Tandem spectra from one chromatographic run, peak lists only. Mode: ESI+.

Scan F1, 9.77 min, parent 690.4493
690.4496:100
669.4263:1
157.1165:1
669.9271:1

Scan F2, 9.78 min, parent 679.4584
157.1164:100
429.2662:22
99.0770:21
371.2277:20
215.1567:18
115.0706:14
353.2169:12
487.3066:10
295.1760:10
158.1207:9
177.1122:8
411.2570:8
677.4176:8
81.0289:7
469.2976:7
545.3455:7
527.3369:6
661.4215:6
585.3807:5
677.7593:5
117.0866:5
643.4163:5
273.1968:5
653.7411:5
372.2307:5
255.1476:4
175.1271:4
233.1652:4

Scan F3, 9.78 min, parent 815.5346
815.5348:100
117.0864:1
184.0670:1

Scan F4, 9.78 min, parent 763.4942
763.4954:100
184.0667:20
761.4794:10
761.7415:9
761.9891:8
761.1406:6
760.8050:5
759.8282:5
760.1708:4
185.0685:3
760.4976:2
627.5131:2
760.4420:1
157.1165:1
760.5542:1
760.9432:1
101.0566:1
737.4650:1
760.6970:1
186.0715:1
747.4724:1
747.2283:1
759.4905:1
744.8224:1
690.9594:1
737.1361:1

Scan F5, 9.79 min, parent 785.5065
785.5068:100
184.0665:80
765.8193:8
784.0004:7
765.4843:7
783.7547:6
782.4638:6
766.1565:6
146.9767:6
782.1332:6
185.0699:5
783.4962:5
782.5371:4
782.7985:4
781.7997:3
772.9912:3
729.4638:3
766.4885:3
772.7403:2
598.4688:2
781.5185:2
723.4631:2
782.7078:2
599.4741:2
782.9592:2
783.2108:2
772.4933:2
783.1290:2

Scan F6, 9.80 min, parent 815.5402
815.5405:100
778.5054:1
779.0065:1
117.0874:1
184.0680:1
813.5197:1

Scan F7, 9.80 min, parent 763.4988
763.4996:100
184.0675:20
761.7459:12
761.9932:10
761.4819:9
761.1488:5
759.8350:5
760.1732:4
760.8173:4
760.5031:3
185.0705:3
157.1174:2
760.4540:2
760.5570:2
101.0569:1
745.1648:1
186.0742:1
627.5192:1
760.7071:1
760.9507:1
737.4780:1
747.4777:1
759.5071:1
717.1316:1
716.7963:1
744.8322:1
747.2308:1

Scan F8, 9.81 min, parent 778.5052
778.5051:100
146.9777:10
721.4588:9
597.4688:8
184.0679:8
776.4573:4
575.4873:4
722.4624:4
598.4734:3
776.7891:3
741.4862:3
741.9880:3
101.0565:3
776.1212:3
775.2014:2
775.4594:2
576.4927:2
774.8404:1
742.4879:1
775.8268:1
690.9588:1
761.9910:1
762.2468:1
761.7415:1
86.0945:1
775.9597:1
774.7044:1
775.7099:1

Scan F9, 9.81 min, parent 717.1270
717.1272:100
692.7740:6
713.9738:6
713.4677:5
714.9562:5
693.1139:5
715.4464:4
715.2048:4
714.0897:4
577.5032:4
693.4417:3
713.7562:3
714.4584:3
714.7073:2
389.2374:2
438.2756:2
117.0879:2
505.3213:2
699.4545:2
496.3163:2
697.4452:2
700.6912:1
647.4677:1
409.2575:1
693.7778:1
184.0667:1
697.7822:1
578.4993:1

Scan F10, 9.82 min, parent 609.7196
609.7190:100
606.3829:2
606.8828:2
585.7128:1
585.3925:1
606.1288:1
608.0534:1
157.1180:1
447.2838:1
606.6309:1
429.2731:1

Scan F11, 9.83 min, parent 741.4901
741.4911:100
717.1337:5
716.7994:5
717.4677:4
717.8000:2
739.4435:2
738.1899:1
738.4355:1
739.1902:1
738.6833:1
157.1190:1
738.9459:1
737.8073:1
739.6863:1
739.1202:1
722.4626:1
737.9937:1
725.4731:1
738.7813:1
722.1278:1
739.8199:1
725.9561:1
738.1250:1
726.2175:1
725.7280:1
725.2274:1
693.1094:1
739.8752:1

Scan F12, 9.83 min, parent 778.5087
778.5094:100
146.9781:9
721.4615:9
597.4733:8
184.0681:7
741.9929:4
776.7950:4
575.4898:4
741.4914:4
722.4659:3
598.4737:3
776.4612:2
101.0577:2
742.4984:2
776.1303:2
775.4864:2
775.8387:2
775.2093:2
775.1776:2
576.4959:1
774.9586:1
774.8511:1
761.7451:1
775.7127:1
762.2474:1
761.9943:1
761.4938:1
743.0016:1

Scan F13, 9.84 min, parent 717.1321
717.1315:100
713.4783:10
713.9791:10
714.9630:8
715.4558:8
715.2047:7
714.4779:7
692.7778:6
693.1168:6
693.4536:3
577.5051:3
714.7120:3
713.7614:3
714.1009:2
157.1179:2
184.0677:2
447.2802:2
699.7039:2
693.7778:2
117.0892:1
409.2589:1
505.3243:1
699.9649:1
713.6801:1
699.4564:1

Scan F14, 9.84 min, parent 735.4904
735.4912:100
731.8046:17
732.1403:16
732.4700:10
717.1323:6
184.0685:5
732.8021:4
716.7991:4
717.4651:3
733.1085:2
733.1367:2
733.4377:2
157.1190:1
731.4713:1
717.7976:1
731.9399:1
716.6743:1
733.7814:1
715.4523:1
131.1025:1
185.0712:1
715.2063:1
733.8275:1
733.5280:1
690.4506:1
716.4189:1

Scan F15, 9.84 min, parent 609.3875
609.3884:100
606.1346:3
606.3824:3
606.6367:2
585.7097:1
605.8839:1
606.8814:1
607.3818:1
157.1176:1
447.2730:1
586.0455:1
586.3868:1
117.0510:1

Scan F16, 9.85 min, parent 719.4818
719.4813:100
717.1349:24
716.7993:19
717.4681:16
717.8021:7
716.4271:2
690.4601:1
716.1702:1
716.6792:1
157.1184:1
716.9349:1
577.5104:1
690.9628:1
184.0686:1
693.4538:1
715.9220:1
698.4609:1
717.6816:1

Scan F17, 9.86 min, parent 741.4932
741.4948:100
717.1342:4
716.7993:3
717.4697:2
738.4494:1
739.4606:1
157.1190:1
717.7983:1
738.1213:1
738.1923:1
738.6914:1
739.2003:1
725.4846:1
738.7913:1
737.9435:1
739.1289:1
738.9435:1

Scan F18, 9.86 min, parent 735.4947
735.4955:100
731.8069:16
732.1397:13
732.4771:9
184.0692:6
717.1356:5
716.7984:5
732.8077:4
732.7755:4
717.4639:3
733.1088:3
733.4452:3
157.1188:2
715.2088:2
715.4678:1
733.7899:1
731.4740:1
731.9451:1
733.6494:1
716.4241:1
733.2327:1
731.6873:1
733.0399:1

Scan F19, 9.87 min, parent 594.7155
594.7158:100
570.7050:3
571.0504:2
571.3795:2
591.3812:1
580.7022:1
575.3658:1
115.0727:1
283.2534:1
551.3703:1
389.2418:1
429.2694:1
581.0371:1
255.2320:1

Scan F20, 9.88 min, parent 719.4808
719.4817:100
717.1341:6
716.7997:4
717.4680:4
717.8025:2
157.1193:1
698.4589:1

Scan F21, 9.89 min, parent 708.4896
157.1192:100
705.4194:29
705.1681:27
429.2744:27
215.1595:23
687.4354:23
371.2337:22
687.7780:22
99.0790:21
705.6721:18
704.9230:16
706.1750:16
706.7928:15
688.1074:15
682.7804:14
706.4506:13
115.0737:13
158.1225:12
683.4466:12
705.9209:12
353.2237:12
117.0894:11
487.3139:11
177.1135:10
683.1138:10
527.3486:9
175.1285:9
469.3040:9

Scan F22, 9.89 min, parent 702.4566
702.4579:100
699.9610:20
699.7094:18
699.4606:12
678.4424:11
678.1091:10
700.2082:9
700.4588:7
678.7773:5
700.7011:4
264.2632:3
226.9467:3
700.9525:3
682.7816:3
679.1083:2
184.0693:2
683.4087:2
683.1331:2
157.1199:2
698.9187:2
677.4357:2
115.0735:2

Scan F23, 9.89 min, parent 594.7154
594.7159:100
571.0463:6
570.7115:5
571.3837:3
283.2588:2
117.0893:2
591.3813:2
575.3701:1
591.6266:1
540.8429:1
592.3593:1
571.7113:1
117.0530:1
157.1182:1

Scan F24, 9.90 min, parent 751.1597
751.1595:100
719.4814:88
719.9838:69
720.4830:29
747.7830:9
720.9869:8
748.1172:7
747.4648:5
749.4833:5
725.4905:4
726.1547:4
748.4548:4
725.8154:4
736.2319:3
736.4828:3
736.7375:2
731.4689:2
719.8994:2
726.8057:2
747.9831:2
721.4896:2
726.4781:2
727.4729:2
748.2357:2

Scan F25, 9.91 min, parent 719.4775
719.4771:100
717.1301:2
716.7969:2
717.4644:1
157.1179:1
717.7982:1
698.4536:1

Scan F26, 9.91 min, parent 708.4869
157.1184:100
99.0781:20
215.1586:18
429.2720:18
371.2298:17
115.0720:12
158.1211:11
177.1143:11
353.2198:9
705.4128:9
487.3139:8
687.4353:8
705.6653:8
233.1694:7
295.1810:7
411.2636:7
117.0881:7
706.7897:7
585.3830:7
687.7699:7
469.3015:6
705.1588:6
273.2006:6
704.9338:6
706.1652:6
527.3416:6
545.3506:5
81.0300:5

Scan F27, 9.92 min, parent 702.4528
702.4564:100
699.9564:20
699.7069:17
264.2615:17
699.4551:13
700.2040:9
678.1044:7
678.4358:7
700.4533:6
700.7067:4
678.7715:4
700.9504:4
265.2674:3
700.5695:3
682.7734:3
520.4955:3
184.0675:3
282.2706:2
226.9444:2
700.8033:2
683.1489:2
682.5423:2
117.0871:2
157.1167:2
683.4451:2
252.2610:2
679.0996:2

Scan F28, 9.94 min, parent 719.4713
719.4713:100
717.1250:1
716.7902:1
717.4590:1
157.1167:1
698.4476:1

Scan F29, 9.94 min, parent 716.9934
713.9715:100
713.4696:94
157.1163:93
698.4469:82
698.9493:71
715.2010:68
714.4719:56
714.9537:49
715.4489:45
699.4513:29
215.1568:25
99.0767:23
429.2690:18
714.6998:15
371.2283:15
177.1122:15
206.1323:14
115.0709:14

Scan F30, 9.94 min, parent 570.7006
570.7009:100
571.0356:98
570.3622:7
570.0281:7
570.5945:1
570.8785:1
571.1961:1
569.3554:1

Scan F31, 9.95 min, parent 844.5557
844.5576:100
842.5488:1
117.0875:1
814.5336:1
840.8331:1
175.1273:1
815.0286:1

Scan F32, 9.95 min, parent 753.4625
719.4720:100
719.9733:79
751.1478:71
750.8137:58
751.4825:51
720.4754:42
751.8174:24
720.9764:15
184.0669:13
750.4788:5
750.7389:4
751.7292:4
721.4805:4
750.9835:3
736.4769:3
751.2298:2

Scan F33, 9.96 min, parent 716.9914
157.1167:100
698.4465:92
713.9698:79
713.4686:75
698.9482:62
715.1981:54
714.4681:49
715.4480:48
714.9526:42
699.4511:25
99.0772:25
215.1558:21
206.1313:15
714.7042:15
699.9526:14
429.2658:14
177.1116:13
371.2280:13

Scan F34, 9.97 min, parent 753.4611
719.4700:100
719.9712:80
751.1461:64
750.8108:50
751.4794:47
720.4737:43
751.8151:22
184.0662:15
720.9749:13
751.7257:5
750.4756:5
721.4731:3
750.9810:3
736.4767:3
736.1317:3
751.2286:2
736.2194:2

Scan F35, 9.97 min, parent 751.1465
719.4696:100
719.9715:80
751.1450:51
720.4730:31
720.9741:8
726.7955:3
727.1285:3
184.0664:3
721.4751:2
748.1054:2
747.4597:2
749.4763:2
727.4627:2
736.4702:2

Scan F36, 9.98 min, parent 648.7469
648.7469:100
645.4512:10
628.7274:7
646.4498:6
629.0641:5
629.3990:3
645.8997:3
646.1480:2
631.6508:2
631.8909:2
629.7303:2
647.1209:2
333.1902:1
621.4011:1
646.8879:1
630.8963:1
631.3880:1
645.7385:1
646.7328:1

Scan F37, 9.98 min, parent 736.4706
736.4709:100
733.0945:4
734.6806:4
733.4313:4
734.4404:4
734.9288:3
712.4498:3
712.1130:3
732.7615:2
717.1219:2
712.7850:2
184.0663:2
716.7881:2
175.1289:2
733.7656:2
717.4545:2
621.3972:1
447.2725:1
117.0865:1
496.3176:1
679.4447:1
734.1013:1
438.2725:1
719.6617:1
389.2409:1

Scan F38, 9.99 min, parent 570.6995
571.0344:100
570.7001:100
570.0287:10
570.3628:10
569.3563:1
570.8520:1
569.6901:1
570.5424:1

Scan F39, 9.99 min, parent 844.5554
844.5557:100
808.0213:1
842.5436:1
117.0865:1
175.1258:1
807.5182:1
843.0388:1
840.8298:1

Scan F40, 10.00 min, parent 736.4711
736.4712:100
734.9294:4
712.4586:4
712.1205:4
734.4285:3
733.4339:3
734.6827:3
712.7876:2
716.7810:2
117.0867:2
733.1039:2
184.0671:2
717.1234:2
447.2779:1
733.7758:1
719.9127:1
732.7631:1
380.2320:1
717.4553:1
389.2361:1
467.2936:1
313.1882:1
438.2718:1
720.1714:1
496.3114:1
720.6731:1
641.4161:1

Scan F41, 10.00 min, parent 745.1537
745.1565:100
741.4748:20
741.8037:18
742.1358:16
742.4774:13
741.9845:12
725.4692:5
742.8073:4
743.4540:4
721.7886:3
742.9380:3
725.2175:3
742.9861:3
741.6829:2
603.5131:2
725.7172:2
724.9717:2
742.6853:2
722.1207:2
727.1310:2
725.8128:2
721.4585:2
743.1811:2
719.4715:2
184.0666:1
743.1236:1
389.2396:1
726.7889:1

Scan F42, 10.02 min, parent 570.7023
570.7025:100
571.0364:92
570.0305:11
570.3651:10
570.5705:1
569.3604:1
569.7021:1

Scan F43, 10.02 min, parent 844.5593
844.5591:100
808.0259:1
807.5251:1
819.1959:1
842.5403:1
819.5271:1
818.8593:1
117.0872:1
840.8333:1

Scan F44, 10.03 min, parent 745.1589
745.1594:100
741.8077:15
741.4764:14
742.1409:14
742.4815:10
741.9849:7
742.9916:4
725.2198:4
721.7945:4
742.8107:3
725.4710:3
721.4577:3
743.4649:3
722.1283:2
741.6873:2
742.6927:2
725.7192:2
726.7999:2
727.1269:2
724.9664:2
742.9351:2
184.0664:2
743.1336:2
725.8158:2
727.4662:1
603.5128:1
725.9724:1
743.1843:1

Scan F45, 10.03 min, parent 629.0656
629.0660:100
627.4357:3
604.7240:2
627.3632:2
157.1194:2
605.3963:1
609.3975:1
371.2268:1
627.1470:1
175.1281:1
605.0627:1
609.7363:1
610.0677:1
429.2658:1

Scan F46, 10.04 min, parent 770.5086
770.5092:100
745.1651:7
744.8306:5
745.4973:5
767.4586:4
745.8307:2
750.8173:2
767.2007:2
184.0675:2
751.1579:1
767.1282:1
751.4856:1
767.7053:1
768.4624:1
766.7955:1
767.9537:1
768.2051:1
157.1188:1
746.1658:1
750.7370:1
768.8303:1
750.9925:1
766.9475:1
767.7988:1
627.5198:1

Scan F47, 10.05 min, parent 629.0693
629.0695:100
627.4431:3
605.0638:3
604.7310:2
609.3964:2
627.3979:2
605.3998:1
117.0873:1
157.1183:1
175.1294:1
626.4070:1
615.0483:1

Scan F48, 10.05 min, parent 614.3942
614.3942:100
590.0504:2
590.3872:2
612.3931:1
590.7289:1
612.8917:1
611.8996:1
157.1204:1
612.1447:1
611.3997:1
117.0871:1
612.7243:1
115.0708:1

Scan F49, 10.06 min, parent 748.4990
748.4979:100
745.1636:46
745.4977:34
744.8290:27
745.8321:17
746.1662:7
746.4966:2
719.4768:2
746.8251:1
727.4718:1
157.1188:1
745.9469:1

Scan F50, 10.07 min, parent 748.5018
748.5021:100
745.1680:28
745.5023:22
744.8331:16
745.8363:11
746.1707:5
746.4993:2
727.4783:1
746.8297:1
157.1183:1
719.4813:1
745.6989:1

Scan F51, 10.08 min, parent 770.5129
770.5121:100
745.1659:6
744.8337:5
745.5037:5
767.4627:3
745.8344:2
767.1346:2
767.2070:2
768.2216:1
766.7994:1
767.7064:1
767.9636:1
766.9669:1
768.4688:1
751.1585:1
750.8213:1
746.1581:1
751.4918:1
767.8036:1
157.1178:1
184.0696:1
768.7093:1
750.7495:1
750.9961:1
750.4950:1
768.1391:1

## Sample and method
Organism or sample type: Mus musculus
Acquired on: impact
Preparation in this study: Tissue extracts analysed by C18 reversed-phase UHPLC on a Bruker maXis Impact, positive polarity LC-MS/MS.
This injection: material: vagina; treatment: Candida colonization; method: C18 RP-UHPLC positive maXis Impact
